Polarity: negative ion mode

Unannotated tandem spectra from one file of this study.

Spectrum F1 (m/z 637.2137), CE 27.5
[59.0125 | 48; 85.0283 | 26; 113.0233 | 30; 125.0234 | 28; 145.0287 | 33; 284.0327 | 49; 299.0560 | 76; 343.0821 | 45; 491.1767 | 55; 637.2114 | 100]

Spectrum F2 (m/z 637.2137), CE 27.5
[59.0125 | 48; 85.0283 | 26; 113.0233 | 30; 125.0234 | 28; 145.0287 | 33; 284.0327 | 49; 299.0560 | 76; 343.0821 | 45; 491.1767 | 55; 637.2114 | 100]

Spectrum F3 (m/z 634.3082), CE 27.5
[61.9870 | 100; 342.0748 | 3]

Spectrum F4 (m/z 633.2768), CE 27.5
[59.0125 | 64; 71.0126 | 20; 101.0232 | 16; 161.0445 | 12; 187.1119 | 11; 223.1336 | 26; 251.1131 | 16; 267.1234 | 12; 383.1557 | 51; 633.2765 | 100]

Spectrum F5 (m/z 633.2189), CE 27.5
[59.0125 | 5; 99.0076 | 4; 117.0335 | 5; 132.0207 | 3; 134.0363 | 87; 149.0599 | 7; 160.0157 | 12; 175.0393 | 12; 193.0499 | 100; 194.0532 | 6]

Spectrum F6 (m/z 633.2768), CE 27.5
[59.0126 | 72; 71.0126 | 21; 87.0076 | 13; 101.0233 | 20; 161.0446 | 14; 223.1337 | 25; 249.1134 | 14; 251.1133 | 16; 383.1564 | 50; 633.2772 | 100]

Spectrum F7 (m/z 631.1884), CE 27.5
[70.0225 | 4; 93.0334 | 19; 119.0493 | 19; 137.0234 | 4; 155.0341 | 6; 163.0393 | 50; 173.0448 | 100; 174.0487 | 4; 457.1351 | 3; 631.1868 | 15]

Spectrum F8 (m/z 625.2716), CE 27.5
[59.0125 | 22; 71.0126 | 16; 89.0232 | 12; 101.0233 | 11; 113.0233 | 7; 165.1277 | 10; 183.1383 | 72; 227.1283 | 11; 397.1352 | 7; 625.2700 | 100]

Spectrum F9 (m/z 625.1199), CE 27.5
[109.0284 | 15; 137.0235 | 100; 138.0268 | 3; 479.0981 | 45; 480.1014 | 8]

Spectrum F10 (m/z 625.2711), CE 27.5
[59.0125 | 18; 71.0125 | 11; 89.0232 | 11; 101.0232 | 9; 165.1276 | 7; 183.1383 | 56; 227.1284 | 8; 331.0821 | 6; 397.1348 | 6; 625.2709 | 100]

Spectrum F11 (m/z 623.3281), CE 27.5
[59.0125 | 14; 71.0126 | 16; 87.0075 | 9; 93.0334 | 8; 101.0233 | 8; 173.0449 | 18; 287.2229 | 27; 449.2757 | 100; 450.2795 | 13; 623.3280 | 71]

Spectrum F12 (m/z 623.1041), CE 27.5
[83.0127 | 7; 87.0074 | 7; 111.0077 | 29; 125.0234 | 21; 151.0028 | 17; 153.0185 | 69; 477.0830 | 7; 495.0935 | 100; 496.0974 | 14; 623.1027 | 17]

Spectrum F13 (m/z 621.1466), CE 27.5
[59.0125 | 93; 71.0126 | 35; 87.0076 | 34; 159.0441 | 51; 279.1084 | 100; 297.0771 | 33; 309.1189 | 33; 327.1241 | 41; 353.1039 | 34; 621.1451 | 69]

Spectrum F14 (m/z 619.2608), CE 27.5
[59.0125 | 96; 71.0126 | 23; 101.0233 | 25; 161.0447 | 17; 187.1121 | 19; 223.1337 | 30; 237.0974 | 22; 249.1130 | 17; 369.1400 | 60; 619.2607 | 100]

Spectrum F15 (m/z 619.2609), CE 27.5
[59.0125 | 79; 71.0126 | 18; 101.0233 | 19; 161.0446 | 14; 187.1124 | 12; 223.1336 | 26; 237.0978 | 21; 249.1132 | 13; 369.1402 | 52; 619.2606 | 100]

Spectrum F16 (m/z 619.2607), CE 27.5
[59.0125 | 100; 71.0125 | 27; 87.0076 | 19; 101.0232 | 24; 161.0448 | 15; 223.1335 | 33; 237.0975 | 24; 249.1134 | 19; 369.1404 | 52; 619.2603 | 93]

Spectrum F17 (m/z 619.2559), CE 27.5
[416.1645 | 12; 459.1826 | 100; 460.1856 | 17; 473.1983 | 16; 474.2041 | 8; 518.1964 | 44; 532.2122 | 8; 533.2191 | 80; 534.2225 | 16; 619.2562 | 66]

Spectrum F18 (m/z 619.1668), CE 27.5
[71.0125 | 16; 85.0282 | 18; 113.0233 | 24; 134.0363 | 63; 160.0157 | 17; 175.0390 | 19; 193.0499 | 39; 267.0715 | 40; 443.1193 | 100; 619.1667 | 33]

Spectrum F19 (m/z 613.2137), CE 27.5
[71.0126 | 5; 113.0233 | 4; 117.0335 | 6; 134.0364 | 86; 149.0600 | 7; 160.0156 | 8; 175.0393 | 11; 178.0262 | 4; 193.0500 | 100; 194.0535 | 5]

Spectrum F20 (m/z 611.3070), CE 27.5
[59.0125 | 47; 71.0126 | 8; 87.0076 | 6; 137.0962 | 10; 163.0756 | 10; 181.0863 | 8; 189.1280 | 7; 207.1386 | 5; 223.0976 | 5; 611.3076 | 100]

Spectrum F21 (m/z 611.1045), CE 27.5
[87.0076 | 21; 109.0284 | 16; 137.0235 | 100; 138.0269 | 4; 479.0985 | 51; 480.1018 | 9; 505.1147 | 3; 523.1245 | 3]

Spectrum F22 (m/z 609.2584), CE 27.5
[59.0126 | 17; 71.0125 | 9; 78.9846 | 6; 79.9561 | 10; 80.9639 | 63; 87.0076 | 7; 94.9797 | 14; 164.9854 | 11; 225.0070 | 14; 609.2587 | 100]

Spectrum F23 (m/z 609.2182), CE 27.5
[59.0126 | 23; 71.0126 | 23; 85.0282 | 26; 87.0075 | 24; 113.0234 | 29; 134.0364 | 51; 183.1019 | 18; 193.0500 | 32; 433.1715 | 83; 609.2180 | 100]

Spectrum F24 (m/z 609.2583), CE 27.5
[59.0125 | 30; 71.0126 | 9; 79.9561 | 10; 80.9639 | 56; 94.9796 | 14; 152.9855 | 6; 164.9855 | 10; 225.0071 | 16; 489.3434 | 10; 609.2586 | 100]

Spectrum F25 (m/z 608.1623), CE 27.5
[108.0205 | 6; 117.0335 | 3; 134.0363 | 58; 138.0187 | 85; 149.0599 | 8; 160.0157 | 6; 175.0393 | 9; 178.0263 | 9; 193.0499 | 100; 194.0532 | 6]

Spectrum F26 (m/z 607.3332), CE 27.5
[59.0125 | 100; 61.9870 | 12; 71.0125 | 15; 87.0075 | 14; 101.0232 | 12; 121.0285 | 23; 147.0441 | 12; 531.0928 | 14; 563.3440 | 91; 564.3472 | 16]

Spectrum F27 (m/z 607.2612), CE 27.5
[59.0124 | 44; 181.0862 | 13; 197.1178 | 17; 241.1077 | 12; 295.0251 | 10; 383.1560 | 10; 501.0468 | 25; 531.0934 | 100; 532.0969 | 23; 607.2607 | 62]

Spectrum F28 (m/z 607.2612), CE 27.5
[59.0124 | 44; 181.0862 | 13; 197.1178 | 17; 241.1077 | 12; 295.0251 | 10; 383.1560 | 10; 501.0468 | 25; 531.0934 | 100; 532.0969 | 23; 607.2607 | 62]

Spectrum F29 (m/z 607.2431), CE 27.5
[61.9870 | 12; 71.0125 | 9; 79.9561 | 16; 80.9639 | 70; 87.0076 | 6; 94.9796 | 16; 152.9851 | 6; 164.9854 | 12; 225.0069 | 16; 607.2427 | 100]

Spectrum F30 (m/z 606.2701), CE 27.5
[78.9578 | 100; 88.9868 | 6; 96.9684 | 25; 134.0462 | 12; 150.9794 | 2; 211.0005 | 2; 328.0473 | 3; 346.0558 | 62; 347.0581 | 4; 606.2701 | 5]

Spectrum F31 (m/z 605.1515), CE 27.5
[59.0125 | 43; 71.0125 | 34; 85.0282 | 29; 113.0233 | 32; 134.0364 | 80; 179.0343 | 63; 193.0501 | 63; 209.0815 | 37; 429.1037 | 100; 605.1491 | 49]

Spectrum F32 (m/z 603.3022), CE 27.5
[59.0125 | 6; 60.9917 | 11; 78.9579 | 7; 87.0076 | 8; 88.0029 | 12; 88.9868 | 71; 89.0232 | 100; 171.1017 | 3; 277.2185 | 4; 419.7416 | 3]

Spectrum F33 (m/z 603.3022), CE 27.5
[59.0125 | 4; 60.9918 | 9; 87.0076 | 5; 88.0028 | 9; 88.9868 | 50; 89.0232 | 100; 96.9585 | 2; 277.2155 | 2]

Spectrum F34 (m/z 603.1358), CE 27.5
[87.0076 | 45; 121.0283 | 17; 123.0442 | 42; 149.0599 | 51; 165.0545 | 13; 175.0392 | 50; 193.0501 | 19; 219.0298 | 17; 237.0399 | 23; 603.1355 | 100]

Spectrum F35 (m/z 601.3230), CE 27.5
[59.0125 | 70; 71.0125 | 55; 87.0075 | 16; 89.0231 | 56; 101.0232 | 28; 113.0233 | 26; 119.0339 | 20; 179.0553 | 20; 277.2171 | 100; 341.1088 | 42]

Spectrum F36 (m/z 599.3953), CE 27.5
[58.0163 | 16; 59.0125 | 100; 61.9871 | 34; 71.0125 | 17; 84.0572 | 14; 109.0604 | 15; 171.1017 | 92; 209.1175 | 67; 223.1335 | 40; 289.1819 | 17]

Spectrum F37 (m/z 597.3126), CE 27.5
[55.0176 | 11; 59.0125 | 15; 71.0126 | 16; 75.0074 | 13; 87.0076 | 9; 101.0232 | 10; 287.2226 | 36; 449.2755 | 100; 450.2791 | 11; 597.3137 | 62]

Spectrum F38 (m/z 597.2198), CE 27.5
[59.0126 | 5; 99.0076 | 5; 117.0334 | 5; 134.0363 | 75; 149.0598 | 9; 160.0159 | 10; 165.0545 | 3; 175.0393 | 11; 193.0500 | 100; 194.0533 | 6]

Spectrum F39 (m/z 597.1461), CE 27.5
[108.0206 | 55; 109.0287 | 17; 121.0285 | 5; 123.0441 | 12; 152.0106 | 100; 153.0186 | 22; 167.0341 | 21; 429.1034 | 18; 447.1151 | 9; 597.1459 | 72]

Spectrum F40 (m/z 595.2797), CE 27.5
[71.0126 | 8; 79.9560 | 11; 80.9639 | 62; 87.0075 | 13; 94.9797 | 17; 164.9855 | 12; 225.0071 | 15; 271.0248 | 12; 300.0266 | 7; 595.2789 | 100]

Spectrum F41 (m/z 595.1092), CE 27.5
[87.0076 | 92; 227.0345 | 24; 271.0258 | 10; 300.0275 | 14; 449.0879 | 15; 463.1039 | 61; 507.1293 | 100; 508.1322 | 18; 577.2288 | 17; 595.1166 | 21]

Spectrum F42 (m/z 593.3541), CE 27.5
[59.0125 | 66; 87.0076 | 100; 101.0233 | 11; 137.0235 | 17; 163.0394 | 11; 175.0756 | 15; 489.3432 | 37; 505.1130 | 10; 507.3539 | 14; 575.2537 | 18]

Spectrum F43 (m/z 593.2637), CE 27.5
[71.0125 | 7; 78.9847 | 5; 79.9561 | 33; 80.9639 | 52; 87.0075 | 6; 94.9796 | 12; 152.9852 | 5; 164.9854 | 9; 225.0070 | 13; 593.2634 | 100]

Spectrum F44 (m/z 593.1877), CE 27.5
[67.0176 | 10; 71.0126 | 10; 87.0076 | 11; 93.0333 | 52; 165.0183 | 12; 173.0447 | 100; 193.0495 | 12; 255.0292 | 12; 284.0337 | 14; 299.0559 | 10]

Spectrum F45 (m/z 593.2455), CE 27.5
[59.0125 | 53; 181.0863 | 17; 190.0629 | 17; 197.1178 | 21; 205.0865 | 16; 241.1082 | 16; 359.1503 | 100; 519.0929 | 20; 531.0933 | 47; 593.2447 | 86]

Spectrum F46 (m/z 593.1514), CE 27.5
[93.0334 | 28; 108.0206 | 57; 109.0286 | 14; 119.0492 | 18; 152.0106 | 100; 163.0393 | 17; 173.0447 | 61; 429.1032 | 16; 447.1144 | 60; 593.1492 | 67]

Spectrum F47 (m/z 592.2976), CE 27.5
[61.9870 | 100; 80.9639 | 4; 87.0075 | 4]

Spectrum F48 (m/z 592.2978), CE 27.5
[61.9870 | 100; 80.9639 | 2]

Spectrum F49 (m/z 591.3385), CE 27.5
[59.0125 | 100; 71.0125 | 19; 85.0282 | 10; 87.0074 | 13; 101.0231 | 13; 113.0234 | 9; 147.0441 | 9; 375.2394 | 9; 487.3278 | 46; 505.3385 | 23]

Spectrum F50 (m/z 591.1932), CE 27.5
[59.0125 | 6; 71.0125 | 8; 101.0231 | 6; 113.0232 | 6; 134.0363 | 79; 149.0599 | 8; 160.0158 | 8; 175.0393 | 12; 178.0263 | 7; 193.0499 | 100]

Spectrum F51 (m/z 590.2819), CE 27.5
[59.0125 | 23; 61.9870 | 91; 71.0126 | 16; 75.0076 | 11; 85.0282 | 13; 113.0234 | 20; 277.2172 | 33; 279.2328 | 27; 527.2864 | 100; 528.2891 | 15]

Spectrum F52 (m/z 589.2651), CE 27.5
[59.0125 | 13; 87.0075 | 12; 132.0207 | 25; 134.0363 | 31; 147.0442 | 11; 160.0157 | 100; 175.0393 | 98; 193.0500 | 32; 385.1652 | 8; 589.2657 | 72]

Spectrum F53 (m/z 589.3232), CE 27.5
[75.0075 | 100]

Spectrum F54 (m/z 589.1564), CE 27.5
[85.0282 | 23; 113.0233 | 29; 119.0492 | 20; 134.0364 | 50; 145.0286 | 38; 193.0499 | 32; 267.0719 | 56; 413.1090 | 31; 443.1194 | 100; 589.1567 | 45]

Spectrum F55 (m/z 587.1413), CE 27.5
[59.0125 | 9; 61.9870 | 6; 87.0075 | 13; 134.0363 | 73; 149.0599 | 13; 160.0156 | 9; 175.0392 | 14; 193.0499 | 100; 194.0532 | 6; 569.1281 | 8]

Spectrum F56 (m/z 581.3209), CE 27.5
[61.9870 | 100; 279.2331 | 2]

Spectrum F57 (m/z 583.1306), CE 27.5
[71.0124 | 7; 108.0205 | 46; 109.0284 | 35; 151.0391 | 4; 152.0107 | 100; 153.0186 | 41; 163.0386 | 5; 429.1016 | 6; 447.1148 | 27; 583.1309 | 96]

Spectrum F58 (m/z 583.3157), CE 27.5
[71.0126 | 7; 78.9847 | 5; 79.9560 | 10; 80.9639 | 68; 94.9796 | 17; 148.9905 | 6; 152.9854 | 5; 164.9855 | 10; 225.0071 | 13; 583.3156 | 100]

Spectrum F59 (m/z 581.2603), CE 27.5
[59.0125 | 5; 71.0125 | 5; 132.0206 | 16; 134.0363 | 38; 149.0601 | 8; 160.0157 | 75; 175.0393 | 92; 176.0428 | 5; 193.0500 | 41; 581.2607 | 100]

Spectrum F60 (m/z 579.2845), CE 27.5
[71.0125 | 8; 78.9847 | 7; 79.9560 | 11; 80.9639 | 71; 94.9796 | 17; 134.9749 | 5; 148.9905 | 6; 164.9855 | 12; 225.0071 | 14; 579.2844 | 100]

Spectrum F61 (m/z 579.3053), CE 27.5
[61.9870 | 100; 535.1160 | 4]

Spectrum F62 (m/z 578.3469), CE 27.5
[59.0125 | 21; 78.9578 | 22; 152.9950 | 4; 168.0425 | 3; 224.0691 | 8; 279.2329 | 100; 280.2364 | 11; 504.3099 | 56; 505.3131 | 9; 534.1121 | 13]

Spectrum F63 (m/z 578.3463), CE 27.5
[59.0125 | 17; 78.9577 | 7; 80.9639 | 13; 94.9796 | 3; 242.0794 | 2; 279.2329 | 100; 280.2365 | 10; 504.3097 | 27; 505.3125 | 4; 534.1160 | 3]

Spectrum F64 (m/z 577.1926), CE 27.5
[71.0126 | 2; 117.0335 | 4; 134.0363 | 60; 149.0598 | 7; 160.0158 | 6; 175.0392 | 10; 193.0499 | 100; 194.0533 | 5; 533.1088 | 8; 577.1932 | 2]

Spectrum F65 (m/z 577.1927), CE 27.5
[117.0334 | 7; 134.0363 | 78; 137.0234 | 9; 149.0599 | 7; 160.0156 | 9; 175.0393 | 10; 193.0500 | 100; 313.0353 | 16; 343.0822 | 30; 533.1089 | 28]

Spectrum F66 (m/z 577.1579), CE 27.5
[59.0126 | 36; 134.0365 | 22; 145.0287 | 54; 146.0365 | 25; 147.0443 | 74; 149.0600 | 20; 193.0499 | 31; 207.0657 | 100; 353.1032 | 71; 577.1558 | 85]

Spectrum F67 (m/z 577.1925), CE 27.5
[71.0126 | 3; 117.0335 | 6; 134.0363 | 74; 135.0395 | 3; 149.0600 | 6; 160.0157 | 8; 175.0392 | 10; 193.0499 | 100; 194.0533 | 6; 533.1089 | 6]

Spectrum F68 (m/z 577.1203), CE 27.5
[75.0075 | 35; 159.0443 | 100; 165.0397 | 63; 173.0596 | 35; 282.0888 | 35; 297.1132 | 68; 341.1017 | 34; 367.0822 | 76; 393.0617 | 54; 577.1165 | 37]

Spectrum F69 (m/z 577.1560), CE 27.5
[108.0206 | 58; 109.0287 | 10; 147.0444 | 17; 152.0107 | 100; 153.0174 | 5; 163.0396 | 6; 429.1036 | 28; 489.1198 | 9; 533.1080 | 10; 577.1558 | 77]

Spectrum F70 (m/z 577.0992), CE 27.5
[59.0125 | 8; 147.0440 | 9; 188.9479 | 10; 342.0754 | 9; 459.0703 | 11; 489.1197 | 23; 503.0621 | 10; 533.1088 | 100; 534.1123 | 20; 577.0991 | 15]

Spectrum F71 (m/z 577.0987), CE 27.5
[147.0442 | 8; 177.0184 | 10; 191.0343 | 17; 312.0279 | 8; 342.0745 | 11; 343.0828 | 9; 489.1190 | 23; 533.1088 | 100; 534.1120 | 18; 577.0964 | 22]

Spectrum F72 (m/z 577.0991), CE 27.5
[87.0075 | 20; 147.0443 | 11; 187.0394 | 12; 193.0499 | 8; 459.0716 | 9; 489.1192 | 25; 503.0619 | 12; 533.1088 | 100; 534.1127 | 19; 577.0982 | 12]

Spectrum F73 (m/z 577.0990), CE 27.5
[147.0442 | 8; 191.0344 | 7; 267.0663 | 8; 342.0756 | 7; 459.0716 | 9; 489.1194 | 20; 503.0624 | 12; 533.1090 | 100; 534.1121 | 18; 577.0994 | 12]

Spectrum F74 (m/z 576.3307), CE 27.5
[59.0125 | 20; 78.9578 | 7; 242.0798 | 3; 277.2172 | 100; 278.2206 | 11; 489.1197 | 4; 502.2941 | 29; 503.2975 | 5; 533.1093 | 18]

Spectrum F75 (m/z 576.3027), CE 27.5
[61.9870 | 100; 80.9640 | 2; 533.1095 | 8]

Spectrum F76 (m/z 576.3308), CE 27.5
[59.0126 | 32; 78.9578 | 28; 80.9639 | 11; 224.0689 | 10; 277.2173 | 100; 278.2209 | 10; 489.1192 | 11; 502.2944 | 69; 503.2975 | 10; 533.1089 | 56]

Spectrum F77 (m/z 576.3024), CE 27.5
[61.9870 | 100; 79.9561 | 2; 80.9639 | 16; 94.9796 | 4; 164.9853 | 3; 225.0070 | 3; 533.1086 | 5]

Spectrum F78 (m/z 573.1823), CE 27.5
[59.0126 | 22; 71.0125 | 25; 85.0283 | 27; 113.0233 | 31; 134.0363 | 69; 147.0654 | 100; 193.0500 | 41; 249.0613 | 33; 397.1352 | 78; 573.1826 | 64]

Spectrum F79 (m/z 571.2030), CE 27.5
[71.0126 | 4; 117.0334 | 6; 134.0363 | 83; 137.0234 | 5; 149.0600 | 9; 160.0157 | 9; 175.0393 | 12; 193.0500 | 100; 194.0533 | 7; 571.2041 | 5]

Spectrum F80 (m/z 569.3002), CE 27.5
[71.0126 | 7; 78.9847 | 6; 79.9561 | 10; 80.9639 | 65; 94.9797 | 14; 148.9904 | 6; 152.9856 | 5; 164.9855 | 10; 225.0070 | 15; 569.3001 | 100]

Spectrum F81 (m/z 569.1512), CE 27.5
[71.0125 | 24; 85.0282 | 23; 93.0333 | 26; 111.0441 | 23; 113.0233 | 28; 119.0491 | 25; 163.0392 | 27; 267.0723 | 22; 423.1142 | 49; 569.1506 | 100]

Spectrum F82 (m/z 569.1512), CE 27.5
[59.0126 | 21; 71.0125 | 25; 85.0282 | 24; 93.0332 | 25; 119.0491 | 21; 145.0285 | 19; 163.0391 | 19; 267.0720 | 19; 423.1145 | 34; 569.1506 | 100]

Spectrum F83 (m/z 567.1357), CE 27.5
[93.0334 | 19; 108.0206 | 53; 109.0286 | 12; 137.0234 | 26; 152.0106 | 100; 153.0161 | 5; 163.0389 | 4; 429.1037 | 22; 447.1143 | 23; 567.1353 | 98]

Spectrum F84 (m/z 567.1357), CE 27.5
[59.0125 | 12; 93.0334 | 73; 108.0206 | 44; 109.0287 | 15; 113.0233 | 12; 137.0235 | 96; 152.0106 | 100; 267.0720 | 19; 429.1036 | 98; 567.1326 | 45]

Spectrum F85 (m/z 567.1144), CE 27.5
[124.0155 | 34; 149.9949 | 38; 168.0058 | 100; 362.1697 | 69; 363.1733 | 38; 417.1358 | 33; 435.1459 | 61; 461.1239 | 81; 505.1142 | 85; 523.1249 | 92]

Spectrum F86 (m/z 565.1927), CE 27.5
[59.0125 | 27; 71.0125 | 23; 89.0232 | 29; 109.0284 | 27; 121.0285 | 23; 125.0234 | 13; 135.0442 | 38; 271.0975 | 100; 293.0878 | 15; 565.1925 | 42]

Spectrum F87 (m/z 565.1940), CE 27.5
[59.0125 | 32; 71.0126 | 20; 89.0232 | 23; 109.0284 | 44; 135.0442 | 79; 149.0599 | 21; 160.0156 | 25; 175.0392 | 28; 271.0976 | 100; 565.1920 | 53]

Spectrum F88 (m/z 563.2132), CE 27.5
[59.0125 | 100; 71.0125 | 52; 73.0282 | 56; 83.0126 | 16; 89.0232 | 17; 101.0232 | 52; 113.0233 | 29; 161.0446 | 14; 341.1392 | 58; 503.1929 | 17]

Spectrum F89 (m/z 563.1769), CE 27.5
[93.0333 | 17; 134.0363 | 37; 149.0598 | 12; 150.0313 | 39; 165.0548 | 47; 173.0447 | 33; 178.0264 | 23; 193.0499 | 100; 195.0655 | 36; 563.1776 | 11]

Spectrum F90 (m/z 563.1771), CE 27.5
[67.0176 | 9; 87.0075 | 5; 93.0333 | 56; 111.0440 | 8; 134.0363 | 6; 150.0313 | 9; 165.0547 | 7; 173.0447 | 100; 193.0499 | 8; 563.1774 | 13]

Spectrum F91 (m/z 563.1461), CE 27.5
[59.0125 | 37; 60.9918 | 13; 72.9918 | 70; 75.0074 | 15; 89.0232 | 49; 115.0026 | 19; 117.0182 | 24; 133.0132 | 100; 145.0134 | 35; 221.0298 | 28]

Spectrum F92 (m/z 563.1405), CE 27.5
[59.0125 | 70; 71.0125 | 37; 93.0334 | 43; 113.0234 | 37; 137.0235 | 85; 267.0717 | 42; 359.0772 | 56; 387.0934 | 100; 443.1201 | 32; 563.1401 | 46]

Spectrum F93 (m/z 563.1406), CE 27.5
[85.0282 | 6; 93.0333 | 45; 113.0232 | 7; 134.0363 | 14; 137.0234 | 100; 193.0501 | 9; 249.0613 | 17; 387.0931 | 21; 425.1093 | 10; 563.1404 | 16]

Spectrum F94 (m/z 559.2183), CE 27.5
[134.0364 | 5; 148.0520 | 4; 150.0313 | 21; 165.0547 | 10; 177.0913 | 14; 189.0915 | 12; 203.1071 | 42; 355.1548 | 100; 356.1586 | 15; 559.2158 | 8]

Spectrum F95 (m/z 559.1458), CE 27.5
[59.0125 | 12; 71.0126 | 16; 85.0283 | 17; 113.0234 | 23; 119.0492 | 34; 145.0286 | 45; 163.0392 | 34; 267.0721 | 60; 413.1088 | 100; 559.1450 | 18]

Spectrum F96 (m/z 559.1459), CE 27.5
[59.0125 | 16; 71.0126 | 18; 85.0282 | 18; 113.0234 | 27; 119.0492 | 39; 145.0286 | 50; 163.0392 | 37; 267.0721 | 68; 413.1089 | 100; 559.1452 | 18]

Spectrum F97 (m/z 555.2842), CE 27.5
[71.0125 | 7; 78.9846 | 5; 79.9560 | 8; 80.9639 | 61; 94.9796 | 14; 134.9748 | 5; 148.9904 | 5; 164.9854 | 11; 225.0070 | 14; 555.2842 | 100]

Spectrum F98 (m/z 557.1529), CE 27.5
[71.0126 | 9; 75.0074 | 7; 85.0090 | 7; 112.9870 | 10; 145.0134 | 9; 157.0134 | 13; 157.0303 | 9; 187.0243 | 13; 217.0520 | 11; 557.1533 | 100]

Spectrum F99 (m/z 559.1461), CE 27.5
[71.0125 | 13; 85.0282 | 14; 113.0233 | 21; 119.0492 | 30; 145.0286 | 37; 163.0392 | 29; 249.0614 | 11; 267.0721 | 55; 413.1089 | 100; 559.1450 | 15]

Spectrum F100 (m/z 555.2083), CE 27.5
[59.0125 | 5; 99.0076 | 4; 117.0336 | 5; 134.0363 | 78; 135.0394 | 4; 149.0598 | 7; 160.0157 | 10; 175.0392 | 11; 193.0499 | 100; 194.0532 | 6]
